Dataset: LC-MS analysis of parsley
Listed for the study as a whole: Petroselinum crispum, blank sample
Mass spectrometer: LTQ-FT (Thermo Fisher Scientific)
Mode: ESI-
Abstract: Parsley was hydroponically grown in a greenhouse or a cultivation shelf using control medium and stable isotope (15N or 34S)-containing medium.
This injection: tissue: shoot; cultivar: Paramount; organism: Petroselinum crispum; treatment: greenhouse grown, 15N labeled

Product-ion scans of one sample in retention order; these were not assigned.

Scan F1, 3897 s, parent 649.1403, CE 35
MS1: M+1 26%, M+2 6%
[259.147,7%]
[315.152,9%]
[323.136,9%]
[465.571,6%]
[472.277,7%]
[481.295,7%]
[503.039,6%]
[520.206,6%]
[529.268,10%]
[545.062,6%]
[555.341,6%]
[563.147,13%]
[571.275,17%]
[589.159,9%]
[604.290,28%]
[605.383,19%]
[606.654,22%]
[607.363,100%]
[609.071,9%]
[629.562,7%]
[632.941,43%]
[636.252,11%]

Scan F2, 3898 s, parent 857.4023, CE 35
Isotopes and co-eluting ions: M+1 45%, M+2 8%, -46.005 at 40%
[327.009,9%]
[401.304,12%]
[563.696,31%]
[608.197,13%]
[653.458,19%]
[657.180,9%]
[669.609,7%]
[695.098,23%]
[706.866,10%]
[719.985,12%]
[721.570,15%]
[769.378,19%]
[780.936,23%]
[799.402,11%]
[801.790,15%]
[811.309,11%]
[813.102,100%]
[813.811,14%]
[815.237,12%]
[819.077,11%]
[834.945,48%]
[839.289,38%]

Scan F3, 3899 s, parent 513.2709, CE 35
[145.001,2%]
[162.988,41%]
[191.084,7%]
[233.072,3%]
[250.968,3%]
[311.066,4%]
[315.001,2%]
[325.268,5%]
[331.118,3%]
[349.149,100%]
[367.271,5%]
[409.201,5%]
[414.990,2%]
[425.102,2%]
[467.174,13%]
[469.211,52%]
[478.137,2%]
[481.146,5%]
[493.056,2%]
[495.195,6%]
[496.836,2%]
[498.253,3%]

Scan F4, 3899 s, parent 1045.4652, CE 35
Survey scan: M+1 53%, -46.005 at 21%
[516.836,21%]
[617.276,24%]
[702.721,26%]
[955.686,50%]
[981.141,70%]
[983.470,33%]
[1001.109,31%]
[1002.473,100%]
[1025.771,31%]
[1027.274,26%]
[1029.673,32%]

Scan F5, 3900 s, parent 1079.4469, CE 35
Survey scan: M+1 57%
[587.214,16%]
[605.408,28%]
[627.350,28%]
[648.161,22%]
[769.592,54%]
[865.270,49%]
[975.637,9%]
[981.143,38%]
[1007.448,14%]
[1016.755,34%]
[1035.042,61%]
[1043.108,100%]
[1061.156,11%]
[1069.548,28%]

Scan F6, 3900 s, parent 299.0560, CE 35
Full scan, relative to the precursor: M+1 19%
[281.214,8%]
[284.021,100%]

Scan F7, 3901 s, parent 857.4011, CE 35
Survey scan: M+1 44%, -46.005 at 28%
[269.236,12%]
[381.139,9%]
[439.450,7%]
[469.126,20%]
[546.183,19%]
[549.549,15%]
[563.012,13%]
[584.696,9%]
[609.250,17%]
[671.056,10%]
[711.651,56%]
[725.253,100%]
[750.568,23%]
[769.247,7%]
[795.430,9%]
[797.853,35%]
[810.963,19%]
[813.165,56%]
[819.531,8%]
[825.246,22%]
[835.767,13%]
[839.193,32%]

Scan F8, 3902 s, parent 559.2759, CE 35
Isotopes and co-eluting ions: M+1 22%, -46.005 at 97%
[291.285,2%]
[315.342,2%]
[355.148,4%]
[397.268,4%]
[473.033,3%]
[474.877,2%]
[486.234,9%]
[499.361,6%]
[513.149,100%]
[514.521,4%]
[515.190,35%]
[537.447,3%]
[541.333,12%]

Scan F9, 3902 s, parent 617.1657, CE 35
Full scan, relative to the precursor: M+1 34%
[211.135,11%]
[289.105,2%]
[409.111,100%]
[453.177,20%]
[455.242,3%]
[459.164,2%]
[469.290,2%]
[471.194,5%]
[473.303,3%]
[529.235,5%]
[557.263,2%]
[573.194,68%]
[599.377,6%]

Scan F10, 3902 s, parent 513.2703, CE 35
[163.049,70%]
[191.216,7%]
[233.100,3%]
[251.139,6%]
[313.221,6%]
[325.121,5%]
[349.147,100%]
[367.119,20%]
[391.440,3%]
[407.495,3%]
[425.056,3%]
[441.161,4%]
[444.892,2%]
[451.002,3%]
[465.484,3%]
[467.234,15%]
[469.192,40%]
[476.164,5%]
[483.146,4%]
[486.228,3%]
[494.734,5%]
[495.438,13%]

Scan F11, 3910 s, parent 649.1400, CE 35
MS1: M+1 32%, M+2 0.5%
[526.189,4%]
[604.269,4%]
[606.060,100%]
[631.414,5%]

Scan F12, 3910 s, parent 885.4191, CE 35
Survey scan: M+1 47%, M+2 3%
[267.098,5%]
[485.286,7%]
[502.148,3%]
[503.271,28%]
[521.368,2%]
[591.408,3%]
[723.281,2%]
[735.277,29%]
[749.321,3%]
[753.430,7%]
[767.493,7%]
[779.242,5%]
[797.410,12%]
[811.444,2%]
[822.652,5%]
[823.351,44%]
[837.335,7%]
[841.353,15%]
[855.391,100%]
[867.333,79%]

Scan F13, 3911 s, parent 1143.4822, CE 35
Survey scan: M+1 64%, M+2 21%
[807.332,17%]
[835.297,2%]
[849.475,3%]
[867.345,100%]
[868.458,9%]
[953.070,3%]
[1013.443,30%]
[1049.296,7%]
[1065.317,6%]
[1081.310,7%]
[1083.356,20%]
[1099.330,2%]
[1125.397,73%]

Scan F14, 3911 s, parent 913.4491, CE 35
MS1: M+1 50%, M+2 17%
[295.291,5%]
[313.323,17%]
[339.336,4%]
[531.313,6%]
[532.438,2%]
[547.158,2%]
[549.341,12%]
[557.395,2%]
[575.442,3%]
[663.199,3%]
[681.356,6%]
[751.319,3%]
[781.379,17%]
[797.679,2%]
[807.053,2%]
[825.329,100%]
[826.290,7%]
[851.343,9%]
[853.410,2%]
[869.241,23%]
[895.361,18%]

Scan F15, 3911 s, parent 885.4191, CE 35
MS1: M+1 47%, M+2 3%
[503.393,11%]
[504.345,10%]
[678.344,2%]
[736.335,32%]
[754.290,3%]
[768.226,10%]
[780.436,5%]
[796.908,3%]
[798.340,11%]
[822.059,2%]
[824.408,70%]
[838.494,4%]
[842.352,15%]
[850.204,6%]
[856.329,100%]
[868.333,77%]

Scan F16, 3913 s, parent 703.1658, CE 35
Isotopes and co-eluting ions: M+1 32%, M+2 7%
[451.134,5%]
[615.348,3%]
[617.128,3%]
[659.113,100%]

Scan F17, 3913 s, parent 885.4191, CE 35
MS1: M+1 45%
[267.114,5%]
[485.225,5%]
[503.235,19%]
[591.236,4%]
[723.299,3%]
[735.391,27%]
[753.416,4%]
[767.383,7%]
[779.211,6%]
[797.329,19%]
[822.725,5%]
[823.426,62%]
[837.387,9%]
[841.330,7%]
[855.375,100%]
[867.291,81%]

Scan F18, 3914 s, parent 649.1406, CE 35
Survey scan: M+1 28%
[409.659,2%]
[570.375,3%]
[575.512,2%]
[585.646,2%]
[590.185,2%]
[603.439,3%]
[604.592,4%]
[605.562,19%]
[606.281,100%]
[612.045,3%]
[614.124,5%]
[618.235,3%]
[631.430,3%]
[632.313,7%]
[634.298,3%]

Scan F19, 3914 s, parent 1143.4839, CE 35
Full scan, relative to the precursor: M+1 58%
[807.407,23%]
[835.416,4%]
[849.406,2%]
[867.346,100%]
[868.350,6%]
[909.316,2%]
[945.471,2%]
[953.310,4%]
[955.350,3%]
[1013.403,28%]
[1048.944,2%]
[1049.559,5%]
[1063.389,4%]
[1065.311,7%]
[1081.284,8%]
[1083.450,21%]
[1099.517,2%]
[1107.491,2%]
[1124.501,5%]
[1125.333,88%]

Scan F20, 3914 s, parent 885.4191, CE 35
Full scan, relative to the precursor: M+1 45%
[267.080,2%]
[268.187,5%]
[485.267,5%]
[486.281,4%]
[503.237,14%]
[504.292,8%]
[521.612,4%]
[522.406,3%]
[723.933,2%]
[736.279,23%]
[754.662,5%]
[768.438,4%]
[779.932,7%]
[780.587,2%]
[798.340,15%]
[812.527,2%]
[824.197,66%]
[838.271,3%]
[842.309,11%]
[855.737,17%]
[856.443,100%]
[868.363,90%]

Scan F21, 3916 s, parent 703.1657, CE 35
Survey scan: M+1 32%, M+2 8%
[451.259,6%]
[615.172,3%]
[617.223,3%]
[659.077,100%]

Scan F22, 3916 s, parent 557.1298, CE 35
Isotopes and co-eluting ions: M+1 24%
[349.125,3%]
[471.119,4%]
[513.174,100%]
[538.929,2%]

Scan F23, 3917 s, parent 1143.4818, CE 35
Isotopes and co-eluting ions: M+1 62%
[807.495,10%]
[808.458,21%]
[836.559,5%]
[867.501,43%]
[868.389,96%]
[869.622,5%]
[954.317,4%]
[970.497,2%]
[1004.408,2%]
[1013.854,18%]
[1014.557,29%]
[1049.205,3%]
[1050.466,10%]
[1064.589,3%]
[1065.784,3%]
[1066.481,14%]
[1082.372,14%]
[1084.363,30%]
[1100.649,5%]
[1108.454,7%]
[1125.776,3%]
[1126.393,100%]

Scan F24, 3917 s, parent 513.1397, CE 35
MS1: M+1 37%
[160.919,2%]
[163.119,49%]
[187.005,4%]
[191.093,6%]
[243.014,2%]
[309.177,3%]
[325.148,8%]
[349.128,100%]
[367.245,4%]
[415.279,5%]
[431.124,3%]
[441.253,3%]
[445.268,7%]
[454.394,3%]
[469.104,58%]
[484.994,4%]
[493.227,2%]
[495.380,26%]

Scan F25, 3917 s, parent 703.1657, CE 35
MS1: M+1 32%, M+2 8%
[452.357,3%]
[619.030,5%]
[659.205,7%]
[660.542,23%]
[661.245,100%]
[687.333,2%]

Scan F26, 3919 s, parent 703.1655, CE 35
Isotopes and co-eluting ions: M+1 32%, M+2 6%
[451.256,3%]
[452.269,3%]
[616.195,4%]
[618.086,3%]
[659.189,32%]
[660.187,100%]

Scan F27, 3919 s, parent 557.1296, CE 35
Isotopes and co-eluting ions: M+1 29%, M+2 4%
[471.157,3%]
[479.247,2%]
[513.145,100%]

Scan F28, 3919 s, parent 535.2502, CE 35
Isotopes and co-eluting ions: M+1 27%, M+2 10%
[447.235,2%]
[457.287,100%]
[491.255,4%]
[501.228,35%]

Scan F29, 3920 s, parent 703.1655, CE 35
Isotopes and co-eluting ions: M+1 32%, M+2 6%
[277.291,3%]
[452.405,7%]
[618.958,2%]
[659.100,13%]
[660.534,34%]
[661.151,100%]

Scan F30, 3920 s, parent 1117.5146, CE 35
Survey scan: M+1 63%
[725.443,3%]
[779.371,2%]
[841.331,100%]
[842.289,6%]
[870.781,4%]
[939.437,3%]
[941.752,2%]
[943.442,6%]
[987.495,36%]
[1011.529,2%]
[1015.065,2%]
[1023.268,2%]
[1029.343,12%]
[1055.515,6%]
[1069.245,2%]
[1073.429,5%]
[1081.241,6%]
[1098.935,11%]
[1099.571,89%]

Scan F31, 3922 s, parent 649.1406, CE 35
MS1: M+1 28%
[397.277,10%]
[398.314,4%]
[399.144,2%]
[415.226,3%]
[605.099,100%]
[631.347,3%]

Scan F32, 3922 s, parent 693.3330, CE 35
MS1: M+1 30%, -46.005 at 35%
[337.058,2%]
[397.253,8%]
[415.237,3%]
[617.515,2%]
[647.149,100%]
[648.891,5%]
[649.617,2%]
[661.200,5%]
[675.167,7%]

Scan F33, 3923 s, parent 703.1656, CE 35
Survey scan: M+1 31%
[451.144,2%]
[452.115,4%]
[616.501,2%]
[618.179,3%]
[659.268,32%]
[660.059,100%]

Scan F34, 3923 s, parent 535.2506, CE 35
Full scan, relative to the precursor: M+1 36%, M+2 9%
[447.325,5%]
[457.279,100%]
[491.513,6%]
[501.262,50%]

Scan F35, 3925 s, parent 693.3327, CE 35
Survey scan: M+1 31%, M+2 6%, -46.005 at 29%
[397.122,10%]
[415.309,3%]
[573.253,3%]
[647.222,100%]
[649.175,4%]
[661.295,3%]
[675.233,3%]

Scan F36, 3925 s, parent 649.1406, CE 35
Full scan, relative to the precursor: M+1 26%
[234.977,3%]
[253.088,3%]
[397.177,30%]
[398.198,19%]
[399.213,2%]
[415.219,15%]
[416.236,15%]
[605.138,100%]
[605.794,2%]

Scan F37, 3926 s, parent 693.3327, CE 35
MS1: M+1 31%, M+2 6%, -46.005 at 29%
[337.281,3%]
[338.094,3%]
[397.041,3%]
[398.161,4%]
[494.214,3%]
[518.388,2%]
[548.101,2%]
[604.404,2%]
[618.204,6%]
[647.381,33%]
[648.333,100%]
[650.355,4%]
[651.344,2%]
[661.839,7%]
[676.320,4%]

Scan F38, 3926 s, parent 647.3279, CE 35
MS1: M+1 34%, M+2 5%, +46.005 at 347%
[235.074,5%]
[253.161,6%]
[287.145,3%]
[305.180,5%]
[397.233,100%]
[415.185,60%]
[587.168,4%]
[601.135,2%]
[603.285,3%]
[605.238,2%]

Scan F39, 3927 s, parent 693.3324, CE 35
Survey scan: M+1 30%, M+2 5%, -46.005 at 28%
[306.975,3%]
[391.380,5%]
[397.164,5%]
[398.212,5%]
[464.194,3%]
[592.247,3%]
[593.701,3%]
[615.314,2%]
[623.109,3%]
[633.607,3%]
[647.147,15%]
[648.213,100%]
[650.322,7%]
[658.281,4%]
[659.391,3%]
[663.975,2%]
[675.983,3%]

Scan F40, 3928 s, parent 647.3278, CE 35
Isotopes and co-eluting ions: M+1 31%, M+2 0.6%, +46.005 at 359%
[235.051,5%]
[249.157,3%]
[253.120,7%]
[287.149,3%]
[305.221,3%]
[397.130,100%]
[415.258,48%]
[587.269,3%]

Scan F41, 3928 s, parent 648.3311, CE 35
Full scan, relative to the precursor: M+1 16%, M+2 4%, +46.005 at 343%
[235.174,6%]
[236.212,2%]
[249.267,5%]
[250.177,4%]
[253.213,10%]
[254.141,4%]
[287.210,8%]
[288.031,3%]
[304.969,3%]
[305.976,4%]
[397.141,100%]
[398.144,95%]
[415.222,42%]
[416.333,45%]
[486.125,4%]
[507.374,2%]
[564.225,3%]
[588.257,8%]
[601.859,3%]
[604.157,4%]
[606.157,2%]

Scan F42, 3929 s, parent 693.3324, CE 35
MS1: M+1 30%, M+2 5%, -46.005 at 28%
[233.034,5%]
[252.164,8%]
[269.190,12%]
[279.298,11%]
[397.141,5%]
[433.373,5%]
[443.110,5%]
[489.257,5%]
[497.344,8%]
[523.080,4%]
[563.258,15%]
[588.629,9%]
[601.320,12%]
[631.027,61%]
[635.503,16%]
[647.451,11%]
[648.680,17%]
[649.297,100%]
[651.143,20%]
[658.759,7%]
[674.759,12%]
[677.169,21%]

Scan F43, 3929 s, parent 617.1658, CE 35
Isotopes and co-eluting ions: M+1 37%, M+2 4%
[289.141,3%]
[409.241,100%]
[453.259,25%]
[471.171,10%]
[573.276,67%]
[598.689,2%]
[599.332,6%]

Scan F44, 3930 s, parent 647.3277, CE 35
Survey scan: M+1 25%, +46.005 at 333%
[235.047,8%]
[236.155,3%]
[249.169,4%]
[250.216,9%]
[253.149,7%]
[254.118,4%]
[287.169,4%]
[288.122,5%]
[305.059,6%]
[306.012,4%]
[397.151,100%]
[398.095,73%]
[415.139,61%]
[416.241,52%]
[588.334,5%]
[602.098,4%]
[616.501,2%]

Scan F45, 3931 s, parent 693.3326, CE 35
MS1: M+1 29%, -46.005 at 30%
[269.138,7%]
[279.290,7%]
[348.892,8%]
[399.338,9%]
[401.389,4%]
[473.230,5%]
[563.280,13%]
[616.775,6%]
[619.363,7%]
[627.327,4%]
[630.984,80%]
[646.838,5%]
[649.214,100%]
[651.011,23%]
[651.614,7%]
[658.778,7%]
[659.506,5%]
[662.811,7%]
[672.929,4%]
[674.858,7%]
[676.604,11%]
[677.364,4%]

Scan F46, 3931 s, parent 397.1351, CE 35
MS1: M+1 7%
[112.924,9%]
[125.134,13%]
[142.857,9%]
[157.131,8%]
[161.037,47%]
[167.178,6%]
[216.977,6%]
[221.158,10%]
[235.166,100%]
[253.235,18%]
[255.278,7%]
[263.198,19%]
[264.903,13%]
[277.186,11%]
[287.219,20%]
[305.199,25%]
[323.230,15%]
[325.199,7%]
[335.232,6%]
[339.155,9%]
[353.377,17%]
[379.246,60%]

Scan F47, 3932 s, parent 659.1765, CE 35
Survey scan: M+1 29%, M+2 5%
[239.089,2%]
[331.226,3%]
[349.131,5%]
[391.208,5%]
[447.177,4%]
[451.190,100%]
[495.242,14%]
[513.175,53%]
[515.549,3%]
[555.140,6%]
[561.459,2%]
[574.815,2%]
[583.428,4%]
[613.355,6%]
[615.176,47%]
[623.411,4%]
[627.195,21%]
[640.416,2%]
[641.317,6%]

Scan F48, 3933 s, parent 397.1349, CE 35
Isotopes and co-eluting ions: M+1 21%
[113.015,12%]
[119.085,6%]
[125.003,7%]
[143.041,12%]
[149.091,4%]
[161.033,45%]
[179.081,11%]
[220.949,11%]
[235.105,100%]
[253.300,8%]
[263.275,5%]
[277.268,7%]
[287.045,6%]
[304.934,6%]
[323.191,11%]
[325.138,12%]
[348.308,7%]
[351.317,12%]
[353.304,26%]
[361.137,14%]
[378.078,10%]
[379.239,82%]

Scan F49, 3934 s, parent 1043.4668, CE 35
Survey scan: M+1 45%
[436.088,2%]
[491.376,3%]
[535.435,3%]
[767.369,100%]
[768.451,3%]
[855.479,2%]
[881.193,3%]
[913.291,36%]
[981.359,3%]
[999.431,4%]
[1007.454,2%]
[1024.823,8%]
[1025.433,52%]

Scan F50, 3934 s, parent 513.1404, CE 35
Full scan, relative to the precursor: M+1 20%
[163.090,44%]
[231.190,2%]
[243.150,5%]
[291.127,3%]
[326.999,2%]
[349.168,100%]
[367.130,7%]
[445.140,3%]
[453.215,4%]
[467.391,8%]
[469.167,35%]
[495.336,13%]
[498.310,3%]

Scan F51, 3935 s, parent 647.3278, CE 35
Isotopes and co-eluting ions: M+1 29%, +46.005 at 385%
[397.185,10%]
[398.215,10%]
[399.229,7%]
[415.285,3%]
[416.155,3%]
[417.145,3%]
[605.158,100%]

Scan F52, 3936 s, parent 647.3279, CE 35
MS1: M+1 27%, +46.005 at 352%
[397.235,8%]
[398.228,8%]
[399.245,8%]
[415.234,4%]
[416.151,3%]
[417.298,4%]
[605.191,100%]

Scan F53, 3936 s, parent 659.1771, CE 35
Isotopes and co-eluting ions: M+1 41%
[287.258,3%]
[290.884,3%]
[312.995,3%]
[391.130,3%]
[451.241,100%]
[469.307,3%]
[495.260,12%]
[513.193,67%]
[561.045,3%]
[573.416,2%]
[582.719,6%]
[599.158,3%]
[609.605,3%]
[613.469,2%]
[615.195,36%]
[623.206,3%]
[626.814,11%]
[627.434,14%]
[640.730,7%]
[641.372,4%]

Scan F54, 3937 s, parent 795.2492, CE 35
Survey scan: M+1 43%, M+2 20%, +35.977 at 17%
[472.962,9%]
[538.486,7%]
[559.090,8%]
[563.290,4%]
[587.393,11%]
[593.160,7%]
[629.458,6%]
[633.387,12%]
[644.313,4%]
[645.496,4%]
[717.017,8%]
[731.021,100%]
[732.885,4%]
[735.563,7%]
[739.813,6%]
[748.482,4%]
[749.271,15%]
[750.968,22%]
[751.673,4%]
[767.090,6%]
[776.599,4%]
[777.432,25%]

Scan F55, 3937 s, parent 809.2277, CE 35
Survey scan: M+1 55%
[335.407,30%]
[381.118,19%]
[385.234,19%]
[391.909,20%]
[424.372,19%]
[517.584,24%]
[558.947,23%]
[576.494,20%]
[587.279,28%]
[589.062,27%]
[672.310,29%]
[689.187,27%]
[721.380,26%]
[731.512,28%]
[733.238,24%]
[737.474,25%]
[762.166,100%]
[765.607,60%]
[768.018,59%]
[787.076,23%]
[790.297,30%]
[791.221,41%]

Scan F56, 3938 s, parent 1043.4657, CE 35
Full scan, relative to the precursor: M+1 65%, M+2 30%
[587.478,3%]
[767.343,100%]
[768.273,8%]
[855.197,6%]
[881.542,3%]
[913.355,52%]
[949.550,5%]
[981.433,4%]
[997.080,4%]
[999.357,11%]
[1007.343,9%]
[1013.488,4%]
[1025.401,85%]

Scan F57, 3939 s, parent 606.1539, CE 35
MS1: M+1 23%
[269.050,88%]
[270.069,89%]
[311.202,6%]
[312.188,4%]
[444.150,6%]
[456.207,3%]
[473.472,23%]
[474.216,45%]
[544.520,2%]
[546.147,44%]
[563.401,12%]
[564.238,100%]
[588.336,3%]

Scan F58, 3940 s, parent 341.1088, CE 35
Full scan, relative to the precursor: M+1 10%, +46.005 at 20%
[100.937,3%]
[113.036,20%]
[118.970,13%]
[131.138,2%]
[143.012,15%]
[149.070,3%]
[160.996,13%]
[165.105,2%]
[178.999,100%]
[182.984,2%]
[199.120,6%]
[200.020,4%]
[225.771,4%]
[253.143,2%]
[279.243,9%]
[295.218,9%]
[297.004,11%]
[323.290,33%]
[325.320,4%]

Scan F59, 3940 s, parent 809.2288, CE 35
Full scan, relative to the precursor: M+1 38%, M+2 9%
[319.160,56%]
[454.485,15%]
[467.031,21%]
[500.067,68%]
[555.328,20%]
[563.119,19%]
[572.697,73%]
[585.913,15%]
[587.116,30%]
[635.303,26%]
[678.158,43%]
[722.582,37%]
[730.050,27%]
[745.104,59%]
[746.681,23%]
[749.278,42%]
[758.464,24%]
[762.806,21%]
[763.558,50%]
[765.084,100%]
[776.941,29%]
[788.774,18%]

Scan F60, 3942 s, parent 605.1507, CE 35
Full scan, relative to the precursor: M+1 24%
[269.078,86%]
[270.156,94%]
[311.251,3%]
[312.307,4%]
[443.377,2%]
[444.258,4%]
[456.218,5%]
[473.211,14%]
[474.288,51%]
[545.673,5%]
[546.291,51%]
[563.133,11%]
[564.292,100%]
[570.326,2%]
[588.114,3%]

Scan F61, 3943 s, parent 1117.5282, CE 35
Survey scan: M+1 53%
[327.277,10%]
[397.083,3%]
[527.591,3%]
[707.362,15%]
[725.219,5%]
[751.302,5%]
[813.489,3%]
[839.424,6%]
[857.218,3%]
[873.576,3%]
[901.451,3%]
[937.545,3%]
[955.390,3%]
[967.489,5%]
[985.459,13%]
[997.383,3%]
[1011.412,68%]
[1028.796,6%]
[1029.426,89%]
[1055.556,6%]
[1073.359,25%]
[1099.317,100%]

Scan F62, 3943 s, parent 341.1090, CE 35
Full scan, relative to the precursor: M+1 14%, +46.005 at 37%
[100.955,8%]
[112.997,16%]
[118.918,8%]
[125.151,4%]
[131.068,5%]
[143.048,11%]
[160.893,12%]
[178.983,100%]
[183.110,4%]
[185.131,4%]
[198.167,3%]
[199.099,6%]
[235.147,5%]
[271.062,3%]
[279.249,7%]
[281.216,9%]
[283.164,8%]
[295.125,7%]
[296.967,20%]
[309.116,6%]
[323.281,40%]
[325.319,12%]

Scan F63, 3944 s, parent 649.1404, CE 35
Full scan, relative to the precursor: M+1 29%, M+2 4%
[332.231,2%]
[398.079,3%]
[399.096,4%]
[487.463,2%]
[590.422,2%]
[596.529,2%]
[604.598,8%]
[606.177,100%]
[606.927,3%]
[632.155,5%]
[640.537,5%]
